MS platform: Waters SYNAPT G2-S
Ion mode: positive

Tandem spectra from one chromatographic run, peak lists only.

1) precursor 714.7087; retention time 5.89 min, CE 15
307.7458 [71] 327.0489 [42] 366.8286 [53] 400.7129 [44] 419.2212 [53] 444.7064 [44] 536.2606 [45] 594.6890 [42] 602.8903 [44] 628.9774 [100] 657.9841 [69] 660.6689 [47] 679.8174 [47] 687.8245 [53]

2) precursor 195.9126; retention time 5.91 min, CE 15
63.0021 [42] 63.0491 [69] 72.9366 [47] 76.0290 [100] 83.9094 [63] 89.9397 [60] 91.9311 [49] 93.9241 [79] 104.0739 [67] 115.9614 [45] 144.1113 [44] 170.1974 [42] 179.0173 [53] 187.9850 [63]

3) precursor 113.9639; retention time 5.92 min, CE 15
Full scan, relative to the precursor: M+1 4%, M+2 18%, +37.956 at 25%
56.6177 [100]

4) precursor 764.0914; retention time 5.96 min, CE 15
110.0976 [72] 136.0757 [81] 180.8962 [86] 221.1042 [67] 282.1173 [86] 383.2352 [100] 462.0725 [58] 474.6905 [92] 523.6859 [100] 575.6017 [61] 679.6017 [83] 683.2060 [64] 683.6863 [69] 720.3435 [78]

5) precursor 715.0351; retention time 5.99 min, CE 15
76.9799 [30] 86.0962 [32] 109.0868 [51] 115.0128 [61] 306.3028 [31] 369.9497 [31] 424.1965 [33] 520.6241 [36] 623.3237 [48] 634.4576 [34] 680.5641 [85] 696.6867 [100] 709.5682 [74] 711.5330 [41]

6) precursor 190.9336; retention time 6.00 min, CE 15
79.0550 [90] 107.0480 [100] 135.0368 [48] 136.0469 [55] 146.0617 [90] 150.9142 [48] 158.0983 [52] 171.8614 [58]

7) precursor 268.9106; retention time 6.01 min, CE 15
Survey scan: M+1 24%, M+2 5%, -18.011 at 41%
94.9458 [61] 109.9822 [59] 132.9063 [96] 137.8744 [89] 149.9077 [91] 166.9296 [100] 176.8807 [46] 176.9140 [52] 190.8744 [48] 209.8780 [48] 210.9004 [50] 212.0971 [63] 214.1154 [52] 264.7981 [46]

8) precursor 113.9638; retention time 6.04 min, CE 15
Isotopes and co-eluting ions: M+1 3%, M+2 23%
54.0716 [34] 56.9573 [66] 77.8761 [27] 78.0563 [62] 79.8851 [34] 85.9510 [32] 94.8578 [100] 96.9618 [27] 103.1071 [41]

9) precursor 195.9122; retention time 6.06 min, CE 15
72.9375 [72] 96.9597 [43] 108.0515 [100] 114.9655 [48] 115.0880 [35] 117.9605 [33]

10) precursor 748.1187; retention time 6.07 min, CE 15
86.0970 [57] 141.0668 [52] 213.0871 [49] 221.1279 [51] 308.6673 [51] 549.1624 [47] 594.1043 [49] 621.3392 [51] 658.3151 [51] 717.3929 [56] 722.8686 [54] 735.4636 [62] 745.4312 [51] 746.2455 [100]

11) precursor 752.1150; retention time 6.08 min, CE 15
72.0828 [75] 84.0800 [54] 120.0818 [71] 232.1011 [53] 240.1311 [52] 250.1193 [49] 332.6581 [55] 380.4360 [61] 588.7781 [49] 667.0873 [77] 678.8547 [74] 682.5930 [100] 688.3353 [74] 734.3708 [64]

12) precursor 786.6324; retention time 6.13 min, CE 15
184.0736 [100] 195.0885 [11] 297.8651 [11] 682.8812 [14] 692.1359 [13] 714.8880 [11] 755.5696 [10] 757.9463 [11] 758.5139 [17] 765.5417 [16] 778.3620 [10] 782.1375 [11] 784.7659 [10] 786.6331 [85]

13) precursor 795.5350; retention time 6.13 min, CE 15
86.0976 [56] 120.0796 [55] 129.1014 [54] 452.7189 [48] 667.0854 [47] 676.9942 [63] 692.7239 [78] 699.6237 [72] 755.8852 [93] 769.6896 [62] 776.7643 [58] 785.8688 [53] 793.5208 [67] 793.7815 [100]

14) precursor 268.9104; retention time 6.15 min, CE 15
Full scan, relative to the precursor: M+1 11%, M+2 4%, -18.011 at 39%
72.9398 [34] 117.0585 [34] 149.9080 [100] 157.8973 [44] 173.8700 [51] 194.9116 [32] 198.9323 [40] 201.9382 [66] 203.0874 [38] 206.9867 [43] 209.8740 [35] 231.8322 [37] 237.8309 [38] 247.8878 [41]

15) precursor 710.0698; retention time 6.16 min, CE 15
137.0910 [47] 213.0887 [38] 379.7735 [43] 434.2147 [51] 454.2967 [96] 490.2613 [46] 534.8257 [100] 548.8146 [38] 557.8181 [76] 559.3280 [43] 592.8153 [51] 617.0602 [53] 660.3589 [68] 679.1141 [65]

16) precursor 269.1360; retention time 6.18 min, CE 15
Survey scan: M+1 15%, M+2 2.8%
56.0645 [41] 58.0715 [53] 64.9148 [61] 91.0536 [35] 115.0407 [35] 148.9583 [82] 161.9796 [37] 212.8197 [41] 215.1145 [50] 229.1825 [40] 236.9020 [81] 238.8095 [39] 256.3196 [100] 269.1390 [36]

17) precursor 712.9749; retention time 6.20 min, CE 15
110.0721 [58] 136.0759 [63] 234.1280 [63] 306.1001 [99] 436.8821 [83] 495.2409 [71] 557.8186 [56] 571.9629 [59] 599.5582 [80] 637.3248 [70] 674.8692 [100] 690.7139 [65] 692.7264 [54] 694.0415 [56]

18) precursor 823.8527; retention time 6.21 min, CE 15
110.0715 [100] 136.0793 [66] 452.3717 [65] 458.7542 [82] 486.2790 [50] 549.7689 [59] 565.2508 [55] 587.7818 [52] 598.9725 [49] 684.8643 [50] 711.4414 [54] 762.4036 [56] 800.3952 [73] 803.7216 [66]

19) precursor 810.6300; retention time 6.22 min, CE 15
84.0454 [49] 84.0807 [69] 86.0972 [86] 110.0722 [94] 120.0821 [100] 129.1023 [68] 136.0756 [87] 184.0769 [75] 723.1876 [96] 735.1131 [68] 777.5617 [59] 791.0270 [73] 795.3447 [52] 807.0443 [57]

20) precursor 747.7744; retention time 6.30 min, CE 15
84.0802 [73] 86.0971 [75] 110.0736 [70] 120.0812 [100] 129.1051 [66] 136.0759 [79] 184.0751 [68] 587.0726 [70] 634.8340 [89] 657.9802 [57] 667.3752 [63] 687.0078 [52] 687.0253 [51] 688.3521 [50]

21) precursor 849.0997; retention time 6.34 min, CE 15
84.0812 [64] 86.0968 [90] 110.0707 [84] 120.0825 [59] 129.1015 [64] 136.0756 [100] 778.5676 [81] 780.3833 [67] 823.4164 [73] 836.6029 [58] 837.1989 [60] 840.3534 [83] 846.0007 [91] 846.6105 [78]

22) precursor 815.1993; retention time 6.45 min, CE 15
110.0697 [13] 120.0789 [20] 136.0909 [12] 184.0732 [100] 221.1106 [18] 237.1299 [14] 363.1591 [15] 425.9179 [13] 563.3200 [18] 662.3552 [18] 671.3536 [13] 742.6833 [16] 786.3780 [16] 801.0933 [14]

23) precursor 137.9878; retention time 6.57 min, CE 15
110.0171 [100] 116.9710 [100]

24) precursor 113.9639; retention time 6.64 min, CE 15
62.9644 [9] 72.8718 [8] 76.8791 [14] 98.0991 [9] 100.2884 [100]

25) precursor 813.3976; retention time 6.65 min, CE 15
86.0971 [7] 110.0727 [3] 120.0830 [3] 125.0001 [5] 141.0692 [16] 184.0736 [100] 185.0766 [3] 605.7629 [4] 611.3038 [4] 668.0375 [3] 690.7366 [4] 739.7861 [3] 743.8550 [3] 769.7953 [6]

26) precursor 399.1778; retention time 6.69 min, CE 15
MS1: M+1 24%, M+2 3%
112.0492 [41] 119.0201 [16] 125.0010 [23] 157.1001 [24] 186.0172 [24] 196.8889 [19] 212.0322 [14] 248.8245 [17] 261.2318 [18] 295.1919 [16] 295.2020 [29] 304.3686 [25] 321.2144 [100] 399.1824 [33]

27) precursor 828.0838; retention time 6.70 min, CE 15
159.0783 [18] 184.0725 [34] 455.7722 [13] 547.2778 [12] 599.3295 [13] 637.3448 [13] 645.4836 [100] 646.4845 [69] 706.8769 [12] 769.4730 [29] 770.4984 [22] 797.3141 [16] 816.8063 [28] 818.8358 [31]

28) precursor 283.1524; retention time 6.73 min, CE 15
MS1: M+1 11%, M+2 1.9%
55.8971 [39] 56.0812 [48] 68.0870 [41] 71.0835 [54] 72.0380 [51] 73.9500 [58] 78.0602 [44] 91.1077 [100] 118.0374 [50] 120.0084 [58] 122.0215 [52] 125.8732 [52] 163.1281 [73] 192.2164 [41]

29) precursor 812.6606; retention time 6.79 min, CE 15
86.0963 [3] 124.9997 [3] 125.0042 [3] 129.1031 [2] 142.0746 [3] 166.0618 [2] 184.0742 [100] 185.0699 [2] 185.0794 [5] 386.1661 [2] 668.9891 [2] 784.8891 [2]

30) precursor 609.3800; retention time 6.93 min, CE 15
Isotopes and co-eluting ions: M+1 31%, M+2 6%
104.1089 [2] 109.0637 [2] 235.1414 [2] 306.0428 [3] 308.1589 [2] 344.9877 [3] 355.0661 [3] 384.4359 [5] 396.8051 [4] 404.2787 [3] 405.4507 [4] 414.6769 [2] 566.3382 [3] 609.3808 [100]
